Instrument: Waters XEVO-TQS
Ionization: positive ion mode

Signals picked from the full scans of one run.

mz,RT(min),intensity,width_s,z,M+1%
99.996,5.93,1.5e7,77,-,-
100.124,5.93,1.3e7,100,-,-
233.962,5.93,8.8e6,39,-,-
73.931,5.93,8.8e6,75,-,-
279.617,5.93,8.6e6,104,-,-
100.380,5.93,8.6e6,84,-,-
73.803,5.93,8.3e6,102,-,-
99.548,5.93,8.0e6,61,-,-
55.935,5.93,5.1e6,65,-,-
252.212,5.93,5.0e6,33,-,-
252.980,5.93,4.8e6,22,-,-
68.744,5.93,4.6e6,27,-,-
330.201,5.93,4.3e6,10,-,-
238.893,5.93,4.2e6,31,-,-
330.073,5.93,4.2e6,10,-,-
222.372,5.93,3.3e6,16,-,-
145.144,5.96,5.4e7,90,-,-
145.080,5.96,5.1e7,88,-,-
145.336,5.96,2.3e7,92,-,-
99.740,5.96,1.3e7,86,-,-
99.612,5.96,1.1e7,80,-,-
178.124,5.96,9.7e6,120,-,-
194.069,5.96,9.7e6,10,-,-
193.941,5.96,9.1e6,14,-,-
177.739,5.96,9.1e6,122,-,-
194.261,5.96,8.4e6,12,-,-
193.876,5.96,8.0e6,27,-,-
194.197,5.96,7.8e6,69,-,-
177.675,5.96,7.7e6,110,-,-
194.133,5.96,7.6e6,84,-,-
235.563,5.96,7.4e6,67,-,-
362.856,5.96,6.6e6,33,-,-
193.812,5.96,6.4e6,67,-,-
171.208,5.96,6.4e6,39,-,-
362.023,5.96,6.3e6,35,-,-
74.315,5.96,6.1e6,100,-,-
193.748,5.96,5.8e6,65,-,-
55.807,5.96,5.8e6,33,-,-
251.955,5.96,5.0e6,45,-,-
251.827,5.96,4.8e6,24,-,-
363.240,5.96,4.4e6,22,-,-
337.180,5.96,4.3e6,8,-,-
337.308,5.96,3.8e6,12,-,-
147.450,5.96,3.6e6,31,-,-
146.169,5.96,3.4e6,18,-,-
296.906,5.96,2.9e6,16,-,-
214.304,6.00,2.8e7,6,-,-
213.855,6.00,2.3e7,6,-,-
100.060,6.00,1.6e7,65,-,-
320.981,6.00,1.4e7,12,-,-
178.060,6.00,1.1e7,126,-,-
321.237,6.00,9.8e6,18,-,-
320.853,6.00,9.6e6,18,-,-
321.045,6.00,8.4e6,24,-,-
321.109,6.00,8.2e6,20,-,-
321.493,6.00,7.5e6,14,-,-
320.789,6.00,7.3e6,14,-,-
361.767,6.00,6.7e6,31,-,-
299.211,6.00,5.8e6,16,-,-
299.147,6.00,5.3e6,16,-,-
321.621,6.00,5.2e6,18,-,-
252.147,6.00,5.1e6,31,-,-
238.957,6.00,4.7e6,33,-,-
299.083,6.00,4.6e6,12,-,-
363.304,6.00,4.1e6,12,-,-
253.748,6.00,4.0e6,24,-,-
99.804,6.03,1.3e7,94,-,-
362.984,6.03,6.8e6,33,-,-
195.221,6.03,4.0e6,18,-,-
343.007,6.07,2.6e7,14,-,-
279.553,6.07,7.7e6,106,-,-
280.386,6.07,6.9e6,51,-,-
280.322,6.07,6.2e6,102,-,-
279.937,6.07,6.0e6,114,-,-
362.599,6.07,4.2e6,18,-,-
362.471,6.07,3.6e6,14,-,-
149.691,6.07,3.4e6,29,-,-
342.879,6.10,2.7e7,12,-,-
343.327,6.10,1.6e7,12,-,-
321.173,6.10,1.2e7,18,-,-
343.775,6.10,5.7e6,10,-,-
226.726,6.10,4.3e6,31,-,-
239.149,6.10,4.2e6,33,-,-
69.256,6.10,4.0e6,128,-,-
145.913,6.10,3.1e6,14,-,-
343.071,6.13,3.0e7,14,-,-
342.815,6.13,2.9e7,12,-,-
343.135,6.13,2.7e7,12,-,-
342.943,6.13,2.6e7,14,-,-
342.751,6.13,2.6e7,14,-,-
342.687,6.13,2.3e7,12,-,-
343.199,6.13,2.3e7,14,-,-
342.623,6.13,2.1e7,14,-,-
343.263,6.13,2.1e7,14,-,-
343.391,6.13,1.5e7,14,-,-
100.188,6.13,1.5e7,98,-,-
343.455,6.13,1.1e7,12,-,-
360.102,6.13,9.9e6,18,-,-
360.038,6.13,9.2e6,29,-,-
360.358,6.13,8.4e6,29,-,-
